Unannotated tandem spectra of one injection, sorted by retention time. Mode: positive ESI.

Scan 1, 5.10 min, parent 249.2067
very strong [>70%]: 247.087. medium [10-30%]: 219.092. weak [<10%]: 220.076,218.088,165.069,144.043,130.028,124.085,116.049.

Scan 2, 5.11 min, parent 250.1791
very strong [>70%]: 248.089. medium [10-30%]: 247.084,220.099,130.032. weak [<10%]: 219.084,175.040,165.067,164.042,131.032.

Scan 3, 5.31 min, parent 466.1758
very strong [>70%]: 393.086. strong [30-70%]: 337.022. medium [10-30%]: 394.091. weak [<10%]: 449.150,405.122,395.087,338.023,227.048,163.014,129.101.

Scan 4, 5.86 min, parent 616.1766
very strong [>70%]: 616.176. medium [10-30%]: 558.167,557.164. weak [<10%]: 614.179,559.168,556.167,555.169,543.152,498.151,207.004.

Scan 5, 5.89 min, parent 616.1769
very strong [>70%]: 616.176. strong [30-70%]: 557.164. medium [10-30%]: 558.167. weak [<10%]: 614.180,559.171,556.170,555.167,498.152,311.259.

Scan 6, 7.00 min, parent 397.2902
very strong [>70%]: 397.289,379.279. medium [10-30%]: 380.282,298.222,297.237. weak [<10%]: 381.278,361.269,351.284,336.256,335.253,323.251,299.225,82.065.

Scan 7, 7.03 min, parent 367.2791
very strong [>70%]: 367.279. medium [10-30%]: 349.270. weak [<10%]: 365.352,351.283,350.274,347.344,325.334,324.326,323.257,321.331,317.002,312.298,297.234,195.091,185.078,172.066,171.059,158.050,157.042,154.940,153.049,140.043,139.033,136.931,113.015,112.025,81.069.

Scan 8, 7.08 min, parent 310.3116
very strong [>70%]: 308.315. strong [30-70%]: 310.314. medium [10-30%]: 307.311. weak [<10%]: 294.321,266.286,205.100,170.919,110.084,110.070,105.070.

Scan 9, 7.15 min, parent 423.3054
very strong [>70%]: 423.306. strong [30-70%]: 405.295. medium [10-30%]: 406.297,323.253. weak [<10%]: 421.384,421.235,407.296,405.226,387.284,377.314,361.268,349.266,324.255,321.144,209.074,196.063,195.058,140.069,114.002,113.019,85.029,82.065.

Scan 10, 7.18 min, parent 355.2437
very strong [>70%]: 309.237. strong [30-70%]: 355.245,337.269. medium [10-30%]: 310.241. weak [<10%]: 353.315,340.358,339.275,338.271,335.308,311.253,296.295,135.116,127.034,95.085.

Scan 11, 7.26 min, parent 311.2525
very strong [>70%]: 311.253. medium [10-30%]: 292.264. weak [<10%]: 309.323,296.333,294.273,293.268,265.271,264.269,236.203,141.048,128.040,127.032,120.083,115.032,110.061,105.071,99.063,98.060,97.103,96.046,95.085,91.055,69.071.

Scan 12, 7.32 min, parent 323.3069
very strong [>70%]: 323.307. strong [30-70%]: 321.328. weak [<10%]: 305.296,284.295,281.297,266.286,264.268,254.286,240.267,165.140,137.108,123.091,109.076,96.069,95.061.

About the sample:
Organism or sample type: Homo sapiens
Mass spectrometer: maXis
Time: time point 1
Extract: methanol
Material: saliva
Treatment: before tooth brushing
Project: SEED - Saliva Metabolomics
Tags: SEED, Saliva
MassIVE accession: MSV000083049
